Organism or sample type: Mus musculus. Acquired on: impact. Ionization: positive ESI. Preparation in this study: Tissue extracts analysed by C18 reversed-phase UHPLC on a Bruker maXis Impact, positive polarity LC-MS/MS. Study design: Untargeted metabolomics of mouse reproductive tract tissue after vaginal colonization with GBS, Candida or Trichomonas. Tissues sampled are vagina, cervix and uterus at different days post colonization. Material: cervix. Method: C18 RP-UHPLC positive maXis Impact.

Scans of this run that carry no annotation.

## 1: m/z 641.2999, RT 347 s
119.0873(0.43),120.0907(0.05),153.0341(0.06),161.0994(0.10),166.0418(0.23),175.0463(0.25),211.0694(0.05),233.0793(0.83),242.0853(0.16),245.1002(0.09),254.1019(0.05),275.0468(0.05),300.1178(1.00),301.1215(0.09),302.1154(0.06),367.1560(0.52),367.6580(0.20),434.1912(0.14),434.6943(0.08),437.1985(0.08),471.1768(0.11),489.1912(0.07)

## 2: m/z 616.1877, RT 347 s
498.1588(0.02),555.1774(0.03),557.1734(0.35),558.1755(0.13),559.1791(0.02),614.1920(0.07),616.1877(1.00)

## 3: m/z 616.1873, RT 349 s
498.1575(0.01),555.1768(0.03),557.1728(0.34),558.1763(0.13),559.1777(0.02),614.1915(0.07),616.1878(1.00)

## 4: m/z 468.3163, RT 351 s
86.0978(0.06),104.1090(0.24),125.0033(0.07),184.0759(1.00),185.0796(0.07),285.2447(0.04),450.3030(0.04),468.3153(0.13)

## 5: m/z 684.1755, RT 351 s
184.0759(0.04),437.2033(0.06),499.1611(0.05),519.1553(0.10),521.1513(0.58),522.1513(0.28),539.1599(0.11),550.1891(0.06),579.1570(0.15),592.1884(0.09),594.1756(0.58),595.1865(0.19),612.1937(0.10),613.1951(0.06),638.1650(0.07),639.1763(0.05),654.1920(0.08),655.1859(0.04),656.1815(1.00),657.1802(0.41),658.1876(0.10),681.4750(0.06)

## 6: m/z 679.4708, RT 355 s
521.1552(0.05),594.1844(0.09),616.1873(0.20),617.1929(0.09),618.1917(0.03),656.1792(0.11),679.4739(1.00)

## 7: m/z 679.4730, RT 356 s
184.0755(0.06),521.1451(0.06),594.1720(0.06),616.1844(0.13),617.1990(0.12),618.2079(0.03),654.1849(0.04),656.1851(0.15),679.4716(1.00)

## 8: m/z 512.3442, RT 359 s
86.0984(0.07),104.1088(0.25),125.0028(0.08),184.0753(1.00),185.0798(0.07),457.2457(0.05),512.3438(0.14)

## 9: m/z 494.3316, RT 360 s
86.0974(0.05),104.1076(0.15),125.0024(0.05),184.0758(1.00),185.0792(0.06),258.1147(0.05),311.2656(0.06),476.3155(0.04),494.3319(0.15)

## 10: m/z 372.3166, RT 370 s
85.0302(1.00),144.1018(0.09),211.2088(0.05),255.2355(0.09),313.2414(0.21),372.3183(0.81)

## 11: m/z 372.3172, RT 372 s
85.0298(1.00),86.0345(0.08),123.1192(0.04),144.1044(0.13),211.2140(0.04),229.2175(0.03),313.2409(0.09),372.3174(0.60)

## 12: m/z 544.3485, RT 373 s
86.0979(0.05),104.1088(0.31),146.9846(0.09),184.0760(1.00),185.0800(0.07),258.1144(0.04),337.2816(0.04),361.2770(0.07),483.2563(0.45),484.2593(0.09),485.2104(0.07),505.2423(0.09),526.3345(0.04),542.3295(0.09),544.3484(0.19)
